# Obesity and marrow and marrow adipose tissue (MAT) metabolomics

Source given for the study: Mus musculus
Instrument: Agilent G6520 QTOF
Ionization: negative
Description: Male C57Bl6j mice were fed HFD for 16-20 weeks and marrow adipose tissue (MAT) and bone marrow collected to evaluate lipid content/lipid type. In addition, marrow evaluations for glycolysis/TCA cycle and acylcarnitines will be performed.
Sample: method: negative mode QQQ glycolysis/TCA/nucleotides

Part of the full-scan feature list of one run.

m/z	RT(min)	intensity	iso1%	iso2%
270.900	16.22	6.7e2	-	-
367.068	16.22	4.1e2	-	-
545.297	16.22	3.9e2	-	-
130.085	16.22	3.5e2	-	-
290.910	16.23	4.9e2	-	-
277.147	16.23	3.0e2	-	-
517.289	16.25	6.9e2	-	-
110.899	16.25	4.8e2	-	-
471.945	16.27	7.7e2	-	-
168.991	16.27	5.7e2	-	-
528.299	16.28	4.7e2	-	-
173.957	16.30	7.0e2	-	-
418.225	16.30	5.5e2	-	-
158.846	16.30	4.1e2	-	-
316.063	16.32	7.2e2	-	-
458.222	16.32	5.5e2	-	-
502.268	16.32	5.3e2	-	-
415.182	16.32	4.5e2	-	-
248.049	16.32	3.0e2	-	-
290.907	16.33	8.4e2	-	-
136.892	16.33	7.4e2	-	-
335.904	16.33	6.6e2	-	-
419.217	16.33	6.1e2	-	-
250.977	16.33	5.9e2	-	-
119.032	16.33	5.4e2	-	-
291.095	16.33	5.3e2	-	-
663.353	16.33	4.7e2	-	-
227.203	16.33	3.5e2	-	-
460.235	16.35	4.7e2	-	-
352.860	16.37	8.7e2	-	-
274.054	16.37	8.3e2	-	-
272.886	16.37	7.7e2	-	-
504.298	16.37	6.7e2	-	-
663.341	16.37	4.6e2	-	-
532.309	16.37	4.4e2	-	-
673.348	16.37	4.0e2	-	-
517.277	16.38	7.4e2	-	-
325.174	16.38	7.2e2	-	-
499.283	16.38	5.4e2	-	-
341.033	16.38	5.1e2	-	-
477.268	16.38	4.2e2	-	-
388.129	16.38	3.8e2	-	-
416.273	16.38	3.7e2	-	-
446.234	16.40	6.3e2	-	-
527.279	16.40	5.1e2	-	-
727.361	16.40	4.6e2	-	-
486.253	16.43	7.2e2	-	-
253.022	16.43	7.2e2	-	-
367.886	16.43	5.4e2	-	-
665.330	16.43	3.5e2	-	-
282.253	16.43	3.4e2	-	-
176.047	16.45	4.3e2	-	-
511.286	16.45	3.7e2	-	-
398.863	16.45	3.0e2	-	-
194.909	16.47	8.2e2	-	-
445.238	16.47	5.4e2	-	-
176.044	16.47	5.2e2	-	-
326.020	16.47	4.6e2	-	-
214.916	16.47	3.4e2	-	-
517.285	16.48	6.3e2	-	-
170.834	16.48	5.2e2	-	-
534.810	16.48	4.5e2	-	-
358.158	16.48	4.5e2	-	-
388.137	16.48	3.8e2	-	-
390.253	16.48	3.6e2	-	-
474.848	16.48	3.6e2	-	-
699.348	16.48	3.3e2	-	-
472.253	16.50	7.7e2	-	-
442.869	16.50	6.1e2	-	-
421.228	16.50	3.6e2	-	-
434.296	16.50	3.0e2	-	-
294.893	16.52	7.2e2	-	-
338.895	16.52	4.9e2	-	-
227.202	16.52	4.4e2	-	-
490.806	16.52	3.1e2	-	-
637.341	16.53	5.9e2	-	-
697.353	16.53	4.2e2	-	-
259.922	16.53	4.1e2	-	-
473.271	16.55	7.1e2	-	-
371.872	16.55	5.9e2	-	-
449.292	16.55	4.9e2	-	-
275.112	16.55	4.8e2	-	-
460.232	16.55	4.5e2	-	-
132.867	16.55	4.3e2	-	-
288.068	16.55	4.2e2	-	-
729.360	16.55	4.0e2	-	-
338.900	16.55	4.0e2	-	-
464.271	16.55	4.0e2	-	-
517.283	16.57	7.7e2	-	-
635.359	16.57	7.4e2	-	-
326.021	16.57	6.0e2	-	-
681.347	16.57	3.6e2	-	-
661.376	16.58	4.3e2	-	-
368.884	16.60	4.4e2	-	-
665.344	16.60	4.1e2	-	-
415.178	16.60	3.8e2	-	-
331.106	16.60	3.3e2	-	-
293.892	16.62	8.7e2	-	-
335.900	16.62	4.8e2	-	-
471.258	16.62	3.7e2	-	-
504.294	16.63	7.3e2	-	-
341.033	16.63	5.2e2	-	-
223.030	16.63	4.9e2	-	-
313.911	16.63	4.7e2	-	-
699.359	16.63	3.4e2	-	-
330.923	16.65	6.2e2	-	-
446.237	16.65	5.8e2	-	-
447.273	16.65	4.2e2	-	-
727.371	16.65	3.3e2	-	-
294.888	16.67	7.3e2	-	-
477.271	16.67	4.0e2	-	-
416.271	16.67	3.7e2	-	-
505.284	16.68	8.0e2	-	-
314.903	16.68	5.4e2	-	-
388.133	16.68	5.0e2	-	-
155.947	16.68	4.3e2	-	-
432.265	16.68	3.5e2	-	-
475.280	16.68	3.2e2	-	-
408.279	16.68	3.2e2	-	-
485.270	16.70	6.6e2	-	-
502.264	16.70	5.7e2	-	-
532.320	16.70	5.4e2	-	-
338.897	16.70	5.4e2	-	-
119.031	16.70	4.3e2	-	-
530.317	16.72	8.4e2	-	-
419.215	16.72	6.3e2	-	-
263.113	16.72	3.3e2	-	-
290.906	16.73	8.4e2	-	-
490.281	16.73	6.7e2	-	-
347.088	16.73	5.4e2	-	-
546.311	16.73	3.8e2	-	-
367.887	16.76	5.2e2	-	-
506.296	16.76	4.0e2	-	-
418.223	16.76	3.8e2	-	-
697.354	16.78	4.1e2	-	-
214.916	16.80	4.3e2	-	-
250.982	16.81	4.1e2	-	-
332.143	16.81	3.5e2	-	-
665.337	16.81	3.3e2	-	-
440.874	16.83	5.3e2	-	-
460.241	16.83	4.9e2	-	-
153.869	16.83	4.2e2	-	-
401.203	16.83	3.8e2	-	-
491.263	16.83	3.1e2	-	-
201.802	16.83	3.1e2	-	-
335.903	16.85	7.4e2	-	-
471.945	16.85	6.6e2	-	-
579.334	16.85	4.3e2	-	-
238.977	16.86	6.1e2	-	-
317.098	16.86	5.5e2	-	-
313.911	16.86	4.2e2	-	-
545.300	16.86	3.6e2	-	-
365.895	16.88	6.8e2	-	-
727.362	16.88	4.1e2	-	-
253.024	16.90	7.4e2	-	-
347.091	16.91	4.7e2	-	-
474.259	16.93	5.7e2	-	-
313.053	16.93	5.2e2	-	-
500.268	16.93	3.0e2	-	-
306.077	16.95	7.0e2	-	-
663.345	16.95	6.3e2	-	-
412.827	16.95	6.2e2	-	-
460.232	16.95	5.0e2	-	-
546.315	16.95	4.5e2	-	-
444.866	16.95	3.1e2	-	-
665.344	16.95	2.9e2	-	-
289.909	16.96	8.2e2	-	-
279.232	16.96	6.8e2	-	-
671.341	16.96	6.4e2	-	-
499.284	16.96	5.0e2	-	-
397.870	16.96	4.9e2	-	-
371.867	16.96	4.4e2	-	-
699.350	16.96	4.0e2	-	-
351.014	16.96	3.7e2	-	-
269.900	16.96	3.1e2	-	-
371.874	16.98	6.6e2	-	-
464.269	16.98	4.4e2	-	-
325.186	16.98	3.6e2	-	-
225.071	17.00	7.0e2	-	-
402.997	17.00	6.1e2	-	-
516.289	17.00	4.8e2	-	-
661.378	17.00	4.2e2	-	-
155.947	17.00	3.6e2	-	-
514.295	17.00	3.4e2	-	-
270.900	17.01	8.1e2	-	-
472.254	17.01	6.5e2	-	-
434.300	17.01	4.8e2	-	-
416.269	17.01	4.3e2	-	-
219.087	17.01	4.2e2	-	-
534.810	17.01	3.5e2	-	-
395.870	17.01	3.4e2	-	-
194.908	17.03	8.5e2	-	-
490.283	17.03	8.0e2	-	-
290.908	17.03	7.6e2	-	-
337.901	17.03	6.8e2	-	-
205.073	17.03	6.7e2	-	-
491.275	17.03	6.6e2	-	-
119.034	17.03	5.4e2	-	-
238.981	17.03	5.0e2	-	-
664.346	17.03	4.7e2	-	-
161.046	17.05	5.1e2	-	-
506.297	17.05	3.3e2	-	-
605.348	17.06	4.1e2	-	-
445.235	17.06	3.9e2	-	-
279.235	17.08	7.9e2	-	-
316.060	17.08	5.8e2	-	-
388.135	17.08	4.5e2	-	-
341.031	17.08	4.0e2	-	-
375.181	17.10	3.6e2	-	-
144.994	17.10	3.0e2	-	-
517.279	17.11	8.7e2	-	-
168.987	17.11	8.2e2	-	-
449.291	17.11	5.5e2	-	-
673.349	17.11	4.5e2	-	-
421.219	17.11	4.2e2	-	-
390.256	17.11	4.1e2	-	-
332.918	17.11	4.1e2	-	-
270.907	17.13	8.0e2	-	-
505.277	17.13	7.6e2	-	-
176.046	17.13	6.1e2	-	-
527.281	17.13	5.7e2	-	-
637.339	17.13	5.3e2	-	-
435.286	17.13	3.6e2	-	-
661.373	17.13	3.6e2	-	-
339.036	17.15	8.5e2	-	-
502.268	17.15	6.0e2	-	-
272.889	17.15	4.7e2	-	-
471.257	17.15	4.5e2	-	-
288.067	17.15	4.4e2	-	-
368.885	17.15	3.8e2	-	-
499.281	17.16	5.5e2	-	-
313.908	17.16	4.8e2	-	-
253.219	17.16	4.6e2	-	-
132.868	17.16	3.9e2	-	-
581.355	17.16	3.8e2	-	-
699.346	17.16	3.3e2	-	-
173.081	17.18	8.4e2	-	-
418.232	17.18	5.8e2	-	-
477.267	17.18	4.9e2	-	-
191.054	17.18	4.3e2	-	-
372.870	17.18	3.7e2	-	-
617.346	17.18	3.4e2	-	-
528.300	17.18	3.3e2	-	-
350.865	17.18	3.0e2	-	-
291.093	17.20	7.3e2	-	-
250.983	17.20	5.0e2	-	-
449.295	17.20	4.3e2	-	-
367.883	17.20	4.1e2	-	-
534.814	17.20	3.9e2	-	-
235.922	17.21	4.8e2	-	-
519.278	17.23	4.2e2	-	-
727.365	17.23	4.2e2	-	-
270.902	17.25	6.4e2	-	-
464.271	17.25	6.2e2	-	-
195.993	17.25	5.2e2	-	-
116.072	17.26	6.4e2	-	-
637.340	17.26	5.4e2	-	-
473.273	17.28	8.6e2	-	-
136.025	17.30	7.8e2	-	-
447.269	17.30	4.6e2	-	-
673.340	17.30	4.1e2	-	-
329.028	17.31	6.6e2	-	-
71.015	17.31	4.8e2	-	-
318.981	17.33	7.6e2	-	-
257.930	17.35	7.3e2	-	-
637.347	17.36	5.3e2	-	-
502.268	17.38	5.2e2	-	-
663.350	17.38	4.2e2	-	-
471.944	17.39	6.1e2	-	-
505.279	17.39	6.0e2	-	-
473.264	17.39	5.7e2	-	-
605.351	17.39	3.0e2	-	-
442.868	17.41	5.7e2	-	-
475.278	17.41	3.8e2	-	-
579.331	17.43	4.9e2	-	-
727.369	17.43	4.3e2	-	-
511.280	17.43	3.2e2	-	-
502.275	17.44	5.1e2	-	-
341.034	17.46	5.3e2	-	-
458.224	17.46	4.3e2	-	-
259.928	17.46	4.1e2	-	-
313.054	17.48	5.5e2	-	-
330.926	17.49	4.9e2	-	-
421.222	17.51	4.5e2	-	-
403.001	17.51	4.1e2	-	-
279.233	17.53	7.1e2	-	-
806.134	17.53	6.9e2	-	-
306.075	17.53	6.0e2	-	-
546.319	17.53	3.6e2	-	-
729.357	17.53	3.3e2	-	-
504.294	17.54	7.5e2	-	-
136.937	17.54	6.1e2	-	-
313.057	17.54	5.7e2	-	-
446.241	17.54	5.6e2	-	-
250.980	17.54	5.4e2	-	-
332.917	17.54	3.5e2	-	-
339.034	17.56	8.5e2	-	-
170.942	17.56	7.9e2	-	-
579.335	17.56	4.6e2	-	-
313.909	17.56	4.6e2	-	-
304.066	17.56	4.3e2	-	-
460.242	17.56	3.7e2	-	-
290.911	17.58	7.6e2	-	-
491.274	17.58	6.5e2	-	-
531.306	17.58	5.7e2	-	-
372.869	17.58	5.1e2	-	-
253.218	17.58	4.6e2	-	-
261.057	17.58	4.3e2	-	-
311.171	17.58	3.1e2	-	-
534.809	17.59	4.6e2	-	-
477.273	17.59	4.4e2	-	-
368.886	17.59	4.3e2	-	-
434.300	17.59	4.2e2	-	-
347.088	17.59	4.2e2	-	-
415.181	17.59	3.7e2	-	-
138.981	17.61	7.8e2	-	-
188.983	17.61	6.5e2	-	-
446.236	17.61	6.3e2	-	-
445.234	17.61	5.5e2	-	-
325.178	17.61	5.0e2	-	-
661.374	17.61	4.2e2	-	-
546.310	17.61	4.1e2	-	-
544.296	17.61	3.4e2	-	-
274.053	17.63	7.6e2	-	-
270.903	17.63	7.5e2	-	-
637.336	17.63	6.2e2	-	-
663.343	17.63	6.2e2	-	-
499.280	17.63	5.1e2	-	-
367.889	17.63	5.1e2	-	-
697.359	17.63	4.6e2	-	-
471.266	17.63	4.6e2	-	-
579.328	17.63	4.6e2	-	-
260.922	17.63	4.2e2	-	-
416.273	17.63	3.8e2	-	-
227.203	17.63	3.4e2	-	-
444.865	17.63	3.0e2	-	-
180.992	17.63	3.0e2	-	-
486.254	17.64	8.3e2	-	-
418.227	17.64	7.8e2	-	-
473.271	17.64	6.8e2	-	-
485.270	17.64	6.0e2	-	-
447.275	17.64	5.2e2	-	-
697.349	17.64	3.8e2	-	-
297.824	17.64	3.8e2	-	-
531.296	17.66	4.4e2	-	-
581.367	17.66	4.0e2	-	-
456.834	17.66	3.7e2	-	-
316.064	17.68	5.0e2	-	-
412.826	17.69	6.5e2	-	-
546.316	17.69	5.5e2	-	-
528.303	17.69	4.6e2	-	-
506.297	17.69	4.5e2	-	-
248.045	17.69	3.7e2	-	-
195.995	17.69	3.6e2	-	-
326.022	17.71	5.7e2	-	-
272.887	17.71	5.7e2	-	-
173.078	17.71	3.2e2	-	-
474.845	17.73	6.7e2	-	-
434.294	17.73	4.4e2	-	-
156.946	17.73	4.0e2	-	-
636.365	17.73	3.7e2	-	-
195.991	17.73	3.2e2	-	-
504.301	17.74	7.8e2	-	-
257.928	17.74	7.5e2	-	-
330.920	17.74	5.5e2	-	-
699.354	17.74	4.3e2	-	-
458.229	17.74	4.1e2	-	-
289.098	17.74	4.0e2	-	-
371.869	17.76	6.2e2	-	-
395.870	17.76	5.6e2	-	-
419.211	17.76	5.3e2	-	-
460.235	17.76	5.0e2	-	-
350.865	17.76	3.9e2	-	-
176.046	17.78	6.1e2	-	-
397.866	17.78	5.1e2	-	-
401.201	17.78	3.5e2	-	-
486.258	17.79	6.5e2	-	-
274.050	17.79	5.1e2	-	-
516.298	17.79	5.1e2	-	-
408.284	17.81	4.5e2	-	-
727.359	17.81	3.8e2	-	-
371.874	17.81	3.7e2	-	-
241.217	17.81	3.1e2	-	-
168.991	17.83	6.4e2	-	-
514.300	17.83	5.4e2	-	-
119.030	17.83	4.6e2	-	-
440.877	17.83	4.0e2	-	-
445.245	17.84	5.8e2	-	-
449.291	17.86	5.0e2	-	-
313.053	17.88	7.5e2	-	-
338.894	17.88	6.2e2	-	-
227.200	17.88	3.7e2	-	-
264.040	17.89	8.0e2	-	-
356.993	17.89	5.5e2	-	-
464.266	17.89	4.2e2	-	-
282.255	17.89	4.1e2	-	-
456.838	17.89	3.7e2	-	-
727.372	17.89	3.1e2	-	-
323.005	17.91	6.1e2	-	-
343.019	17.91	5.2e2	-	-
